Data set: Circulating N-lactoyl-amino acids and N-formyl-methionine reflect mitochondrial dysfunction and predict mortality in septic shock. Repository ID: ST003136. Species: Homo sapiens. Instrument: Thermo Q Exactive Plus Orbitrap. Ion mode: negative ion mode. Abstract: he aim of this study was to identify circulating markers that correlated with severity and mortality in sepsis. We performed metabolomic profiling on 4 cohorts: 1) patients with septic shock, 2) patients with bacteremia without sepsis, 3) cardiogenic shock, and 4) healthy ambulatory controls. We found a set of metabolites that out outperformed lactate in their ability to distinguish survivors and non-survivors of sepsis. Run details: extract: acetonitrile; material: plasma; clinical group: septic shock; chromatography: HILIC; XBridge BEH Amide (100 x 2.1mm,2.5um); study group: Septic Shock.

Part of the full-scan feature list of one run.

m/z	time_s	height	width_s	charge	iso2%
151.040	130	3.1e5	22	1	-
574.252	130	2.0e5	14	1	96
169.850	130	1.1e5	17	-	-
224.763	130	1.1e5	13	-	-
861.550	130	1.0e5	10	1	-
541.145	130	8.0e4	12	-	-
226.956	130	5.6e4	12	-	-
600.270	130	5.0e4	13	-	-
602.264	130	4.4e4	14	-	-
417.052	130	3.4e4	11	-	-
182.840	130	3.3e4	11	-	-
135.020	130	3.2e4	47	-	-
118.911	130	3.1e4	13	-	-
485.046	131	1.4e5	12	1	99
835.534	131	7.4e4	11	1	-
598.252	131	7.3e4	12	-	-
228.954	131	6.7e4	12	-	-
301.940	131	4.8e4	13	-	-
303.938	131	4.4e4	13	-	-
222.973	131	4.0e4	7	-	-
604.282	131	3.7e4	11	-	-
100.004	132	5.5e5	14	-	-
230.978	132	4.2e5	10	1	105
114.986	132	1.3e5	16	-	-
833.519	132	1.2e5	10	1	-
216.034	132	9.0e4	13	-	-
80.919	132	7.0e4	10	-	-
199.134	132	5.7e4	18	-	-
600.247	132	5.7e4	12	-	-
224.970	132	4.5e4	8	-	-
568.362	132	4.1e4	28	-	-
561.190	132	4.0e4	10	-	-
627.350	132	3.8e4	22	-	-
559.192	132	3.7e4	11	-	-
248.768	132	3.6e4	13	-	-
426.055	133	2.6e5	25	-	-
197.057	133	1.7e5	12	-	-
257.078	133	1.5e5	13	-	-
311.223	133	1.1e5	28	-	-
122.033	133	1.1e5	18	-	-
194.057	133	1.0e5	13	-	-
253.083	133	8.6e4	10	-	-
807.504	133	5.4e4	11	1	-
459.139	133	4.2e4	14	-	-
350.151	133	3.2e4	24	-	-
102.028	135	3.6e5	17	1	-
563.347	135	2.6e5	31	-	-
565.363	135	1.4e5	30	1	-
113.061	135	7.1e4	24	-	-
187.028	135	5.4e4	12	-	-
510.253	135	4.1e4	24	-	-
461.138	135	3.9e4	7	-	-
131.065	135	3.9e4	17	-	-
130.041	135	3.6e4	34	-	-
111.020	136	3.2e5	13	1	-
281.033	136	1.8e5	10	1	-
136.892	136	1.1e5	11	-	-
106.044	136	1.0e5	16	-	-
449.255	136	9.1e4	26	-	-
285.062	136	4.3e4	18	-	-
576.331	136	4.2e4	24	-	-
283.130	136	3.7e4	6	-	-
222.013	136	3.1e4	23	-	-
564.331	136	3.1e4	25	-	-
254.623	137	6.1e5	19	2	-
156.991	137	2.7e5	95	-	-
167.083	137	2.4e5	18	1	-
279.035	137	2.1e5	7	-	-
96.021	137	1.7e5	23	-	-
113.036	137	1.3e5	12	-	-
124.040	137	1.3e5	19	-	-
582.341	137	1.0e5	26	1	-
585.331	137	5.7e4	25	-	-
600.331	137	3.8e4	23	-	-
135.895	137	3.5e4	13	-	-
179.046	137	3.4e4	11	-	-
198.158	137	3.4e4	23	-	-
218.046	137	3.3e4	22	-	-
85.005	138	8.4e5	43	-	-
552.331	138	3.9e5	28	-	-
561.331	138	2.8e5	25	1	-
461.219	138	1.7e5	31	1	-
113.012	138	1.2e5	23	-	-
174.044	138	1.2e5	18	-	-
82.017	138	1.1e5	22	-	-
535.316	138	7.3e4	27	-	-
131.076	138	6.4e4	13	-	-
436.284	138	5.2e4	14	-	-
504.309	138	5.1e4	25	-	-
374.255	138	3.9e4	22	-	-
104.026	138	3.8e4	75	-	-
636.350	138	3.6e4	23	-	-
622.373	138	3.4e4	8	-	-
597.361	138	3.4e4	13	-	-
566.346	138	3.4e4	26	-	-
140.986	138	3.3e4	16	-	-
435.252	138	3.2e4	12	-	-
183.103	139	1.3e5	39	-	-
580.326	139	1.2e5	30	-	-
301.141	139	1.0e5	10	-	-
105.038	139	9.2e4	34	-	-
439.234	139	8.8e4	16	1	-
502.295	139	8.1e4	21	1	-
331.191	139	4.3e4	31	-	-
620.357	139	4.0e4	10	-	-
259.130	141	4.9e5	12	1	-
540.331	141	1.0e5	28	1	-
114.936	141	7.3e4	57	-	-
139.051	141	4.5e4	18	-	-
554.303	141	3.7e4	30	-	-
195.049	141	3.2e4	15	-	-
267.124	142	8.3e5	24	1	-
524.278	142	7.7e5	20	1	-
480.310	142	4.3e5	24	1	6
556.326	142	3.6e5	30	-	-
174.056	142	2.4e5	20	1	-
526.294	142	1.7e5	29	1	-
530.302	142	1.2e5	12	1	27
143.046	142	1.1e5	23	-	-
596.358	142	1.0e5	14	-	-
245.114	142	1.0e5	11	-	-
183.027	142	9.9e4	17	-	-
409.236	142	6.6e4	18	-	-
216.124	142	6.2e4	23	-	-
379.213	142	5.4e4	7	-	-
248.093	142	3.6e4	16	-	-
204.067	143	7.1e5	24	-	-
235.086	143	3.3e5	12	-	-
553.335	143	1.2e5	27	-	-
237.083	143	1.1e5	12	-	-
242.115	143	9.1e4	12	-	-
309.207	143	8.9e4	23	-	-
554.310	143	3.9e4	19	-	-
275.056	143	3.6e4	8	-	-
239.079	143	3.4e4	8	-	-
171.139	144	2.4e5	36	1	-
181.054	144	1.2e5	10	-	-
213.074	144	4.6e4	13	-	-
135.096	144	3.1e4	11	-	-
478.295	145	8.2e5	23	1	-
113.024	145	2.9e5	11	-	-
241.075	145	9.7e4	10	-	-
160.040	145	5.5e4	18	-	-
540.366	145	4.3e4	21	-	-
120.057	145	3.5e4	46	-	-
130.066	147	1.5e5	20	-	-
146.966	147	3.7e4	5	-	-
143.021	147	3.2e4	39	-	-
116.973	148	4.0e4	9	-	-
194.046	149	2.4e5	21	-	-
498.263	149	8.4e4	22	1	-
526.315	149	5.0e4	23	-	-
143.916	149	4.2e4	25	-	-
371.105	149	3.6e4	9	-	-
178.018	150	9.6e5	20	1	6
263.044	150	2.8e5	10	-	-
98.967	150	1.0e5	8	-	-
265.041	150	8.8e4	10	-	-
131.067	150	7.9e4	18	-	-
222.029	150	5.4e4	26	-	-
122.976	150	4.1e4	29	-	-
249.063	150	3.4e4	14	-	-
413.182	150	3.4e4	21	-	-
452.279	152	8.1e5	22	1	-
145.051	152	6.8e5	10	1	-
85.066	152	4.1e5	14	1	-
236.093	152	3.8e5	16	1	-
169.123	152	2.0e5	23	1	-
224.057	152	1.5e5	8	-	-
255.160	152	1.5e5	21	-	-
193.035	152	9.5e4	13	-	-
319.140	152	8.4e4	15	-	-
474.262	152	7.7e4	11	-	-
287.089	152	6.6e4	9	-	-
558.282	152	5.0e4	8	-	-
201.077	152	4.7e4	14	-	-
272.169	152	4.4e4	16	-	-
337.120	152	4.1e4	21	-	-
280.130	152	4.1e4	9	-	-
153.056	152	4.1e4	20	-	-
487.123	152	3.9e4	10	-	-
130.087	152	3.6e4	13	-	-
341.124	152	3.5e4	16	-	-
122.967	152	3.2e4	37	-	-
118.051	152	3.2e4	8	-	-
179.056	152	3.2e4	20	-	-
83.025	153	9.9e5	43	-	-
175.098	153	9.1e5	10	1	-
113.024	153	5.9e5	6	-	-
165.042	153	3.6e5	9	-	-
328.162	153	3.5e5	9	2	-
145.087	153	2.5e5	37	-	-
227.068	153	2.4e5	9	-	-
203.129	153	2.2e5	16	-	-
95.981	153	2.0e5	11	-	-
469.172	153	1.6e5	16	1	-
179.038	153	1.5e5	36	-	-
393.120	153	1.5e5	11	1	-
143.071	153	1.5e5	23	-	-
175.985	153	1.5e5	9	-	-
88.004	153	1.4e5	13	-	-
254.961	153	1.2e5	10	-	-
271.167	153	1.1e5	14	-	-
469.227	153	1.0e5	9	-	-
106.059	153	1.0e5	13	-	-
317.010	153	9.5e4	31	-	-
287.612	153	8.7e4	8	-	-
108.022	153	8.1e4	19	-	-
112.041	153	7.8e4	13	-	-
159.066	153	7.5e4	14	-	-
197.093	153	7.3e4	14	-	-
195.115	153	7.2e4	10	-	-
199.007	153	7.1e4	15	-	-
223.020	153	6.6e4	11	-	-
169.087	153	6.5e4	14	-	-
181.051	153	5.9e4	16	-	-
143.083	153	5.8e4	8	-	-
187.098	153	5.7e4	35	-	-
227.093	153	5.7e4	11	-	-
166.051	153	5.1e4	18	-	-
187.061	153	5.0e4	16	-	-
128.072	153	4.8e4	21	-	-
231.160	153	4.5e4	9	-	-
116.035	153	4.3e4	24	-	-
241.615	153	4.1e4	11	-	-
343.140	153	4.0e4	19	-	-
96.985	153	3.5e4	6	-	-
180.952	153	3.3e4	9	-	-
657.332	153	3.2e4	6	-	-
283.192	154	7.1e5	15	1	-
76.970	154	4.9e5	11	-	-
206.082	154	4.6e5	13	1	-
209.046	154	3.7e5	13	1	-
157.087	154	2.8e5	56	-	-
103.015	154	2.8e5	9	-	-
99.007	154	2.7e5	14	-	-
176.984	154	2.7e5	10	-	-
450.263	154	2.6e5	19	1	-
229.081	154	2.4e5	10	2	-
245.035	154	2.2e5	20	-	-
229.145	154	2.0e5	13	1	-
117.929	154	1.9e5	15	-	-
181.010	154	1.8e5	10	-	-
286.105	154	1.8e5	11	-	-
97.030	154	1.8e5	15	-	-
192.067	154	1.8e5	14	-	-
232.979	154	1.6e5	9	-	-
174.955	154	1.5e5	11	-	-
157.050	154	1.1e5	10	-	-
100.988	154	1.1e5	16	-	-
214.109	154	1.1e5	15	-	-
172.098	154	9.8e4	14	-	-
288.620	154	9.5e4	9	-	-
503.323	154	9.1e4	25	1	-
198.966	154	8.9e4	10	-	-
325.039	154	8.7e4	13	-	-
233.057	154	8.7e4	14	-	-
232.925	154	8.4e4	6	-	-
191.075	154	8.2e4	10	-	-
134.028	154	8.0e4	20	-	-
141.056	154	7.8e4	13	-	-
145.014	154	7.7e4	25	-	-
115.944	154	7.1e4	12	-	-
389.092	154	7.1e4	13	-	-
184.000	154	6.9e4	11	-	-
179.035	154	6.5e4	14	-	-
120.017	154	6.5e4	11	-	-
284.268	154	6.5e4	20	-	-
220.945	154	6.4e4	18	-	-
213.086	154	6.2e4	5	-	-
204.913	154	6.0e4	15	-	-
511.219	154	5.8e4	24	-	-
270.943	154	5.6e4	36	-	-
156.001	154	5.5e4	27	-	-
471.243	154	5.2e4	9	-	-
286.974	154	5.1e4	8	-	-
187.055	154	5.1e4	12	-	-
182.989	154	4.7e4	15	-	-
241.120	154	4.5e4	13	-	-
159.010	154	4.5e4	14	-	-
190.051	154	4.4e4	9	-	-
265.108	154	4.3e4	10	-	-
194.940	154	4.1e4	6	-	-
139.040	154	3.8e4	27	-	-
127.076	154	3.7e4	14	-	-
196.025	154	3.6e4	10	-	-
182.094	154	3.6e4	26	-	-
775.680	154	3.4e4	11	-	-
241.145	154	3.3e4	19	-	-
302.089	154	3.2e4	13	-	-
276.943	154	3.2e4	5	-	-
558.100	155	6.1e5	31	1	-
448.307	155	5.7e5	14	1	-
488.125	155	5.5e5	14	1	-
202.109	155	5.2e5	12	1	-
196.994	155	3.7e5	10	-	-
201.113	155	3.3e5	12	1	15
154.947	155	3.2e5	10	-	-
170.082	155	2.8e5	13	-	-
265.145	155	2.6e5	11	1	-
173.958	155	2.0e5	10	1	-
204.971	155	1.9e5	13	-	-
134.973	155	1.4e5	10	-	-
96.978	155	1.4e5	10	-	-
199.098	155	1.3e5	14	-	-
263.078	155	1.2e5	13	-	-
182.032	155	1.2e5	16	-	-
246.981	155	1.1e5	11	-	-
143.035	155	1.0e5	16	-	-
166.984	155	9.3e4	14	-	-
158.950	155	9.0e4	11	-	-
164.978	155	8.6e4	14	-	-
317.124	155	8.4e4	13	-	-
114.934	155	8.0e4	18	-	-
181.087	155	7.9e4	10	-	-
156.955	155	7.2e4	11	-	-
215.071	155	6.9e4	13	-	-
303.520	155	6.7e4	8	-	-
228.932	155	5.5e4	20	-	-
262.955	155	4.9e4	5	-	-
138.020	155	4.8e4	34	-	-
197.994	155	4.5e4	6	-	-
122.025	155	4.5e4	25	-	-
368.081	155	4.0e4	12	-	-
167.108	155	4.0e4	25	-	-
242.104	155	3.7e4	11	-	-
294.179	155	3.7e4	16	-	-
114.056	155	3.6e4	25	-	-
497.276	155	3.6e4	19	-	-
441.250	155	3.5e4	8	-	-
135.012	155	3.5e4	6	-	-
176.035	155	3.5e4	25	-	-
79.957	155	3.4e4	6	-	-
175.051	155	3.2e4	27	-	-
232.029	157	8.4e5	11	1	5
218.031	157	6.6e5	18	-	-
127.999	157	5.8e5	18	-	-
330.092	157	1.3e5	11	-	-
173.082	157	1.1e5	15	-	-
189.113	157	1.1e5	11	-	-
100.986	157	9.1e4	21	-	-
188.939	157	8.7e4	21	-	-
322.081	157	8.4e4	14	-	-
233.039	157	8.2e4	11	-	-
171.066	157	7.8e4	19	-	-
447.130	157	7.3e4	15	-	-
200.986	157	6.7e4	11	-	-
499.292	157	6.1e4	22	-	-
214.145	157	6.0e4	10	-	-
275.104	157	5.7e4	20	-	-
281.052	157	5.5e4	9	-	-
164.002	157	5.3e4	25	-	-
237.062	157	4.6e4	22	-	-
179.072	157	4.4e4	11	-	-
230.103	157	4.1e4	15	-	-
336.160	157	3.6e4	6	-	-
135.030	157	3.3e4	30	-	-
220.887	157	3.3e4	20	-	-
161.082	157	3.1e4	11	-	-
92.023	158	1.6e5	24	-	-
112.004	158	1.1e5	10	-	-
133.051	158	9.5e4	31	-	-
210.932	158	8.2e4	10	-	-
377.197	158	7.6e4	15	-	-
76.012	158	6.1e4	11	-	-
162.960	158	5.7e4	19	-	-
89.043	158	5.7e4	24	-	-
193.072	158	5.6e4	10	-	-
391.042	158	5.5e4	9	-	-
253.043	158	5.2e4	15	-	-
169.027	158	4.9e4	5	-	-
144.067	158	4.9e4	21	-	-
219.124	158	4.8e4	14	-	-
323.019	158	4.7e4	15	-	-
185.082	158	4.6e4	13	-	-
180.034	158	4.5e4	14	-	-
246.153	158	3.6e4	19	-	-
216.034	158	3.6e4	6	-	-
194.068	158	3.2e4	9	-	-
113.025	159	7.9e5	15	1	-
118.041	159	3.1e5	20	-	-
137.036	159	2.5e5	12	-	-
190.994	159	1.8e5	31	-	-
165.092	159	1.4e5	24	-	-
197.068	159	1.3e5	24	-	-
102.020	159	7.4e4	18	-	-
142.996	159	6.3e4	18	-	-
162.023	159	5.8e4	10	-	-
158.046	159	5.3e4	7	-	-
170.997	159	4.5e4	9	-	-
99.926	159	4.5e4	31	-	-
318.102	159	4.4e4	14	-	-
297.171	159	3.6e4	22	-	-
126.020	159	3.5e4	42	-	-
131.035	160	3.5e5	17	-	-
197.032	160	2.2e5	15	-	-
250.109	160	2.0e5	14	-	-
221.035	160	1.4e5	12	-	-
208.935	160	1.2e5	14	-	-
117.037	160	1.1e5	17	-	-
